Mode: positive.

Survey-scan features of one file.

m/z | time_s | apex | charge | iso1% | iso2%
130.969 | 701 | 2.4e1 | - | - | -
520.168 | 701 | 3.0e0 | - | - | -
597.313 | 701 | 9.1e0 | - | - | -
127.967 | 701 | 3.0e0 | - | - | -
113.521 | 702 | 3.2e0 | - | - | -
101.966 | 702 | 3.0e0 | - | - | -
354.959 | 702 | 2.0e0 | - | - | -
128.953 | 702 | 2.1e1 | - | - | -
140.994 | 702 | 1.7e1 | - | - | -
156.993 | 702 | 1.1e1 | - | - | -
146.991 | 702 | 5.1e0 | - | - | -
565.198 | 702 | 4.1e0 | - | - | -
128.030 | 702 | 3.0e0 | - | - | -
161.970 | 702 | 2.0e0 | - | - | -
184.991 | 703 | 3.1e1 | - | - | -
497.338 | 703 | 1.1e1 | - | - | -
235.170 | 703 | 3.0e0 | - | - | -
522.280 | 703 | 2.3e1 | - | - | -
679.415 | 703 | 5.5e0 | - | - | -
149.027 | 704 | 3.0e0 | - | - | -
306.294 | 704 | 2.0e0 | - | - | -
522.288 | 704 | 2.2e1 | - | - | -
413.261 | 704 | 3.0e0 | - | - | -
102.514 | 705 | 4.1e0 | - | - | -
154.987 | 705 | 2.0e1 | - | - | -
100.014 | 705 | 1.4e1 | - | - | -
138.976 | 705 | 6.4e0 | - | - | -
172.980 | 705 | 2.0e0 | - | - | -
103.960 | 706 | 3.0e0 | - | - | -
242.898 | 706 | 3.0e0 | - | - | -
204.143 | 706 | 3.0e0 | - | - | -
143.968 | 707 | 2.9e1 | - | - | -
199.995 | 707 | 7.1e0 | - | - | -
522.300 | 707 | 2.2e1 | - | - | -
337.279 | 707 | 2.0e1 | - | - | -
117.965 | 707 | 1.3e1 | - | - | -
280.236 | 708 | 8.1e0 | - | - | -
130.008 | 708 | 6.1e0 | - | - | -
156.966 | 708 | 6.1e0 | - | - | -
115.969 | 708 | 2.1e1 | - | - | -
128.958 | 709 | 2.7e1 | - | - | -
110.523 | 709 | 6.1e0 | - | - | -
147.961 | 709 | 5.7e0 | - | - | -
137.987 | 709 | 5.1e0 | - | - | -
410.361 | 709 | 6.1e0 | - | - | -
117.929 | 709 | 3.0e0 | - | - | -
114.020 | 710 | 9.1e0 | - | - | -
313.912 | 710 | 6.6e0 | - | - | -
110.980 | 710 | 5.1e0 | - | - | -
111.983 | 710 | 9.7e0 | - | - | -
124.962 | 710 | 7.1e0 | - | - | -
597.300 | 710 | 7.1e0 | - | - | -
102.511 | 710 | 6.1e0 | - | - | -
144.989 | 710 | 6.1e0 | - | - | -
101.009 | 710 | 6.1e0 | - | - | -
102.092 | 710 | 5.1e0 | - | - | -
131.532 | 710 | 3.0e0 | - | - | -
434.221 | 710 | 2.0e0 | - | - | -
543.434 | 711 | 4.1e0 | - | - | -
258.893 | 711 | 9.1e0 | - | - | -
360.824 | 711 | 4.1e0 | - | - | -
126.978 | 711 | 3.0e0 | - | - | -
115.965 | 712 | 2.6e1 | - | - | -
528.413 | 712 | 1.9e1 | - | - | -
599.459 | 712 | 3.0e0 | - | - | -
169.979 | 712 | 9.5e0 | - | - | -
163.994 | 712 | 9.1e0 | - | - | -
102.131 | 712 | 6.1e0 | - | - | -
129.956 | 712 | 3.0e0 | - | - | -
101.970 | 713 | 3.0e0 | - | - | -
542.438 | 713 | 9.1e0 | - | - | -
459.347 | 713 | 5.1e0 | - | - | -
436.351 | 713 | 2.0e0 | - | - | -
489.358 | 714 | 1.9e1 | - | - | -
279.238 | 714 | 2.2e1 | - | - | -
145.950 | 714 | 1.9e1 | - | - | -
415.222 | 714 | 5.1e0 | - | - | -
185.994 | 714 | 5.1e0 | - | - | -
270.922 | 714 | 2.0e0 | - | - | -
186.957 | 715 | 3.8e1 | - | - | -
101.069 | 715 | 7.9e0 | - | - | -
101.509 | 715 | 7.1e0 | - | - | -
125.968 | 715 | 5.1e0 | - | - | -
437.339 | 715 | 2.5e0 | - | - | -
184.986 | 715 | 3.4e1 | - | - | -
241.888 | 715 | 3.0e1 | - | - | -
485.399 | 715 | 1.3e1 | - | - | -
111.987 | 715 | 1.2e1 | - | - | -
110.019 | 716 | 3.6e1 | - | - | -
111.522 | 716 | 3.4e1 | - | - | -
183.976 | 716 | 9.1e0 | - | - | -
305.280 | 716 | 3.0e0 | - | - | -
410.357 | 717 | 3.2e1 | - | - | -
313.236 | 717 | 2.2e1 | - | - | -
243.888 | 717 | 1.6e1 | - | - | -
380.346 | 717 | 2.7e1 | - | - | -
423.344 | 717 | 2.6e1 | - | - | -
142.993 | 717 | 1.3e1 | - | - | -
415.308 | 717 | 1.1e1 | - | - | -
313.904 | 717 | 6.1e0 | - | - | -
